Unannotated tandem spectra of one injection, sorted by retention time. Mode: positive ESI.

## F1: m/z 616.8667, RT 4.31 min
data <- data.frame(mz = c(133.087, 144.075, 177.110, 349.182, 361.188, 393.212, 405.209, 437.235, 481.260, 482.264, 493.264, 525.286, 526.287, 537.291, 569.313, 581.316, 594.821, 613.334),
  intensity = c(828, 376, 740, 709, 395, 656, 494, 728, 999, 467, 660, 872, 372, 526, 927, 629, 430, 710))

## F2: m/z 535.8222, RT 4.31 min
data <- data.frame(mz = c(102.065, 133.086, 144.080, 177.112, 178.115, 188.104, 218.106, 221.139, 277.092),
  intensity = c(619, 999, 965, 829, 839, 599, 629, 536, 526))

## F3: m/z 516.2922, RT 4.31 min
data <- data.frame(mz = c(102.065, 124.080, 133.088, 175.092, 177.114, 221.133, 513.276),
  intensity = c(418, 444, 999, 356, 558, 353, 545))

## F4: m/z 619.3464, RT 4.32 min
data <- data.frame(mz = c(133.085, 166.087, 177.113, 393.210, 405.207, 437.239, 481.263, 525.287, 526.292, 537.289, 569.312, 581.322, 594.323, 616.328, 616.838, 617.336, 617.836, 619.342),
  intensity = c(22, 10, 12, 16, 9, 27, 17, 19, 13, 12, 19, 13, 14, 39, 53, 25, 19, 999))

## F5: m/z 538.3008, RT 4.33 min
data <- data.frame(mz = c(102.070, 133.085, 144.077, 535.294, 535.785, 538.296),
  intensity = c(43, 38, 52, 52, 50, 999))

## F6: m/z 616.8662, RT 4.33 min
data <- data.frame(mz = c(133.084, 144.077, 175.099, 177.114, 349.185, 393.205, 437.235, 449.238, 481.267, 525.284, 526.293, 537.288, 569.312, 581.316, 613.353, 614.342),
  intensity = c(800, 857, 437, 834, 638, 761, 463, 493, 999, 787, 476, 532, 625, 708, 450, 496))

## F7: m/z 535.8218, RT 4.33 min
data <- data.frame(mz = c(133.086, 144.078, 155.096, 177.112),
  intensity = c(999, 759, 436, 954))

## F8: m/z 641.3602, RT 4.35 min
data <- data.frame(mz = c(133.086, 210.118, 349.179, 437.233, 449.236, 481.259, 525.290, 526.306, 569.315, 581.317, 613.341, 625.341, 626.349, 638.349, 638.851, 639.353, 639.858, 641.355),
  intensity = c(19, 9, 11, 16, 15, 21, 11, 10, 15, 14, 11, 23, 9, 66, 36, 37, 19, 999))

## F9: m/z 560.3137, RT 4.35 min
data <- data.frame(mz = c(133.087, 144.075, 166.089, 177.113, 188.102, 557.301, 557.802, 558.803, 560.311),
  intensity = c(39, 14, 16, 30, 14, 27, 17, 20, 999))

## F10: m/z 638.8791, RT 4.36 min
data <- data.frame(mz = c(133.086, 177.113, 261.134, 349.178, 393.212, 437.240, 449.236, 481.258, 482.250, 526.290, 537.294, 569.323, 581.317, 613.338, 616.324),
  intensity = c(999, 647, 392, 966, 519, 443, 472, 690, 661, 443, 483, 461, 784, 643, 494))

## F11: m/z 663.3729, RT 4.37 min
data <- data.frame(mz = c(133.086, 144.079, 177.111, 349.180, 393.212, 437.239, 481.264, 493.258, 525.294, 569.316, 581.314, 613.338, 657.363, 660.368, 660.865, 661.367, 661.870, 663.369),
  intensity = c(15, 10, 16, 20, 13, 10, 16, 15, 19, 17, 16, 15, 11, 37, 42, 28, 10, 999))

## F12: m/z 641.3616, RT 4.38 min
data <- data.frame(mz = c(133.087, 177.110, 493.264, 525.289, 569.321, 638.344, 638.853, 639.351, 641.356),
  intensity = c(88, 31, 39, 62, 34, 51, 57, 50, 999))

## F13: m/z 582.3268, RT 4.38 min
data <- data.frame(mz = c(133.086, 144.076, 166.093, 177.112, 221.139, 233.067, 277.099, 284.144, 331.177, 516.784, 579.314, 579.812, 580.309, 582.323),
  intensity = c(38, 38, 27, 21, 11, 21, 12, 12, 21, 14, 25, 26, 16, 999))

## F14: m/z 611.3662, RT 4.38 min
data <- data.frame(mz = c(189.046, 525.273, 579.304, 590.308, 590.794, 611.361),
  intensity = c(38, 36, 36, 56, 44, 999))

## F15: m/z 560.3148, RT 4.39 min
data <- data.frame(mz = c(133.088, 134.089, 144.078, 155.096, 177.117, 557.802, 558.305, 560.311),
  intensity = c(84, 44, 43, 39, 41, 54, 39, 999))

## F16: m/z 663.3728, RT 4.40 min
data <- data.frame(mz = c(133.085, 177.110, 349.178, 481.263, 525.291, 569.315, 625.340, 660.355, 660.858, 661.367, 663.369),
  intensity = c(17, 21, 21, 18, 24, 23, 28, 52, 46, 35, 999))

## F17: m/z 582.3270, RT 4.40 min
data <- data.frame(mz = c(133.083, 177.114, 579.830, 582.324),
  intensity = c(28, 50, 27, 999))

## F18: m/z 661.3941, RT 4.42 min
data <- data.frame(mz = c(133.086, 305.157, 658.388),
  intensity = c(999, 355, 817))

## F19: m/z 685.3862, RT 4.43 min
data <- data.frame(mz = c(133.086, 177.113, 261.137, 437.234, 525.289, 537.287, 569.316, 581.324, 625.344, 682.371, 682.872, 683.371, 685.381),
  intensity = c(27, 21, 16, 17, 19, 16, 36, 21, 17, 58, 23, 28, 999))

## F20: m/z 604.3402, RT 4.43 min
data <- data.frame(mz = c(133.086, 177.114, 188.105, 601.328, 604.337),
  intensity = c(50, 21, 30, 22, 999))

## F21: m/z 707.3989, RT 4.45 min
data <- data.frame(mz = c(133.085, 481.261, 525.290, 613.349, 669.374, 704.385, 704.892, 705.375, 707.394),
  intensity = c(26, 26, 25, 23, 34, 67, 34, 31, 999))

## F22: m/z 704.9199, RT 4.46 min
data <- data.frame(mz = c(393.219, 525.305, 613.341, 701.400),
  intensity = c(914, 985, 892, 999))

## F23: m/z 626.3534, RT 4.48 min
data <- data.frame(mz = c(144.074, 623.328, 626.350),
  intensity = c(29, 39, 999))

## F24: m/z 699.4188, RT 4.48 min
data <- data.frame(mz = c(697.389, 699.415),
  intensity = c(20, 999))

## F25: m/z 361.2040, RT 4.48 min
data <- data.frame(mz = c(233.069, 361.200),
  intensity = c(412, 999))

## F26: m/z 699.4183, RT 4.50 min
data <- data.frame(mz = c(699.413),
  intensity = c(999))

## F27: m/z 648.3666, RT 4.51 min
data <- data.frame(mz = c(133.086, 144.076, 166.088, 177.112, 648.363),
  intensity = c(107, 63, 47, 71, 999))

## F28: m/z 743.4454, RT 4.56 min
data <- data.frame(mz = c(741.422, 743.442),
  intensity = c(31, 999))

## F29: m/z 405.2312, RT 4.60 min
data <- data.frame(mz = c(331.211, 402.717, 405.227),
  intensity = c(93, 82, 999))

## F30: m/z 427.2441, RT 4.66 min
data <- data.frame(mz = c(133.086, 177.113, 424.735, 427.241),
  intensity = c(58, 59, 88, 999))

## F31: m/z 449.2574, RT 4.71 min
data <- data.frame(mz = c(133.086, 177.115, 446.252, 446.748, 449.254),
  intensity = c(65, 48, 65, 101, 999))

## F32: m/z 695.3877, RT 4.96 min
data <- data.frame(mz = c(695.382),
  intensity = c(999))

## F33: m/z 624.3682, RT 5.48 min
data <- data.frame(mz = c(623.362, 624.363),
  intensity = c(999, 325))

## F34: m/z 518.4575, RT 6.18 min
data <- data.frame(mz = c(132.102, 375.200, 413.374, 516.393),
  intensity = c(999, 231, 582, 504))

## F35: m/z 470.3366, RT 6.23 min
data <- data.frame(mz = c(171.137, 172.141, 173.146),
  intensity = c(999, 157, 18))

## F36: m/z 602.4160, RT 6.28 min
data <- data.frame(mz = c(133.086, 171.138, 172.141, 177.112, 215.163),
  intensity = c(47, 999, 142, 24, 19))

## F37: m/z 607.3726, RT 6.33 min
data <- data.frame(mz = c(171.135, 463.249, 607.368),
  intensity = c(15, 10, 999))

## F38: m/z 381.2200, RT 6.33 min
data <- data.frame(mz = c(139.051, 171.137, 196.085, 197.090, 233.071, 378.711),
  intensity = c(368, 999, 327, 353, 500, 683))

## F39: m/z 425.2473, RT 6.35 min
data <- data.frame(mz = c(161.063, 171.138, 172.140, 174.071, 196.083, 233.070, 277.096, 422.737, 425.244),
  intensity = c(38, 384, 67, 42, 48, 45, 42, 77, 999))

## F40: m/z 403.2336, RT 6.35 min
data <- data.frame(mz = c(171.138, 172.139, 174.073, 233.067, 400.721, 403.229),
  intensity = c(999, 260, 182, 182, 334, 935))

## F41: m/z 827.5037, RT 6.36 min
data <- data.frame(mz = c(171.140, 827.501),
  intensity = c(41, 999))

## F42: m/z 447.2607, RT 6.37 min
data <- data.frame(mz = c(139.050, 171.138, 172.141, 174.071, 218.101, 444.750, 445.280, 447.257),
  intensity = c(53, 668, 94, 67, 64, 71, 130, 999))

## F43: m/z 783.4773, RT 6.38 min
data <- data.frame(mz = c(171.137, 783.473),
  intensity = c(29, 999))

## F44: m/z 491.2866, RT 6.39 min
data <- data.frame(mz = c(171.137, 172.140, 488.777, 489.303, 491.284),
  intensity = c(296, 59, 58, 269, 999))

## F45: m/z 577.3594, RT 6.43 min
data <- data.frame(mz = c(133.084, 171.137, 433.250, 434.255, 577.356),
  intensity = c(91, 55, 72, 55, 999))

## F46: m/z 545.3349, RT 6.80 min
data <- data.frame(mz = c(132.102, 133.107, 441.402, 442.407, 545.332),
  intensity = c(999, 55, 309, 154, 271))

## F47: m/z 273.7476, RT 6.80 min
data <- data.frame(mz = c(98.081, 106.087, 114.091, 116.107, 117.107, 132.102, 133.105, 175.145, 176.143, 210.184, 212.199),
  intensity = c(44, 184, 278, 456, 49, 999, 113, 187, 60, 86, 107))

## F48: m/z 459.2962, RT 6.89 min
data <- data.frame(mz = c(315.175, 316.181, 355.127, 409.161, 457.262, 459.293),
  intensity = c(260, 94, 54, 62, 50, 999))

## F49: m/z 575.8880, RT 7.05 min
data <- data.frame(mz = c(177.109, 417.245, 574.024, 574.347),
  intensity = c(543, 689, 684, 999))

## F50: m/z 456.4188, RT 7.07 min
data <- data.frame(mz = c(326.304, 327.306, 350.305, 456.414),
  intensity = c(999, 230, 41, 123))

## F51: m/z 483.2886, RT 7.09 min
data <- data.frame(mz = c(199.170, 200.171, 418.261, 480.276, 480.781, 481.263, 483.285),
  intensity = c(383, 56, 42, 74, 47, 64, 999))

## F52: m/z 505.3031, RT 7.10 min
data <- data.frame(mz = c(199.168, 200.172, 326.304, 327.301, 331.170, 398.360, 503.319, 505.299),
  intensity = c(57, 10, 24, 13, 24, 12, 999, 178))

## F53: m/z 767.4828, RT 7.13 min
data <- data.frame(mz = c(199.168, 200.172, 497.229, 595.330, 767.476),
  intensity = c(12, 11, 7, 9, 999))

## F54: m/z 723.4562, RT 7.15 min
data <- data.frame(mz = c(199.168, 723.450),
  intensity = c(20, 999))

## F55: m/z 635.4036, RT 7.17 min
data <- data.frame(mz = c(199.165, 200.173, 633.381, 635.401),
  intensity = c(13, 11, 10, 999))

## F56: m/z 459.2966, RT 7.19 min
data <- data.frame(mz = c(199.170, 287.144, 310.309, 327.309, 354.334, 459.293),
  intensity = c(101, 41, 71, 36, 37, 999))

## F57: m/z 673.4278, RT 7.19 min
data <- data.frame(mz = c(133.086, 177.113, 199.169, 200.173, 221.148, 243.198, 671.395, 673.424),
  intensity = c(32, 50, 406, 47, 37, 45, 37, 999))

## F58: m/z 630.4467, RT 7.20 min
data <- data.frame(mz = c(177.113, 199.169, 200.171),
  intensity = c(69, 999, 177))

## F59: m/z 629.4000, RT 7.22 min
data <- data.frame(mz = c(115.112, 133.084, 199.169, 200.169, 626.874, 629.397),
  intensity = c(44, 32, 325, 60, 31, 999))

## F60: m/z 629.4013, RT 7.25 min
data <- data.frame(mz = c(199.169, 626.384, 627.394, 629.397),
  intensity = c(171, 42, 46, 999))

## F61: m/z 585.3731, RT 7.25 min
data <- data.frame(mz = c(199.167, 200.172, 582.858, 585.371),
  intensity = c(238, 101, 60, 999))

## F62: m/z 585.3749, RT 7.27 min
data <- data.frame(mz = c(133.090, 177.115, 199.172, 582.859, 585.370),
  intensity = c(46, 44, 90, 60, 999))

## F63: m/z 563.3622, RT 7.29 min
data <- data.frame(mz = c(389.204, 560.355, 560.862, 561.362, 563.358),
  intensity = c(36, 38, 66, 337, 999))

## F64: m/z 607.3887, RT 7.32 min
data <- data.frame(mz = c(193.131, 433.241, 604.378, 605.388, 607.386),
  intensity = c(45, 76, 51, 362, 999))

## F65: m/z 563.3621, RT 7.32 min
data <- data.frame(mz = c(133.085, 389.217, 560.355, 561.364, 563.359),
  intensity = c(34, 42, 48, 351, 999))

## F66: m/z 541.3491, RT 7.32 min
data <- data.frame(mz = c(173.155, 199.169, 538.343, 538.836, 541.347),
  intensity = c(77, 79, 64, 79, 999))

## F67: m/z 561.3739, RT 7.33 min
data <- data.frame(mz = c(133.086, 389.216),
  intensity = c(412, 999))

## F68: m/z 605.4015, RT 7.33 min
data <- data.frame(mz = c(604.367, 604.878, 605.388),
  intensity = c(105, 79, 999))

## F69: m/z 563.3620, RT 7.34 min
data <- data.frame(mz = c(177.112, 389.218, 561.362, 563.358),
  intensity = c(43, 42, 381, 999))

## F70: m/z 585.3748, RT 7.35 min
data <- data.frame(mz = c(305.130, 582.368, 582.859, 583.359, 585.370),
  intensity = c(35, 36, 37, 63, 999))

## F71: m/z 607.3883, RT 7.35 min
data <- data.frame(mz = c(207.065, 233.069, 433.238, 605.387, 605.883, 607.386),
  intensity = c(45, 44, 44, 568, 69, 999))

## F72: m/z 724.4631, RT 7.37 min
data <- data.frame(mz = c(133.087, 683.279, 724.458),
  intensity = c(54, 48, 999))

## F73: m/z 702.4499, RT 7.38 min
data <- data.frame(mz = c(700.097, 702.443),
  intensity = c(55, 999))

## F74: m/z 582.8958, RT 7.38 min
data <- data.frame(mz = c(117.090),
  intensity = c(999))

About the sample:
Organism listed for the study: Homo sapiens
Instrument: maXis
Material: child mattress dust
Health: no asthma
Project: Mattress Dust
Keywords: asthma
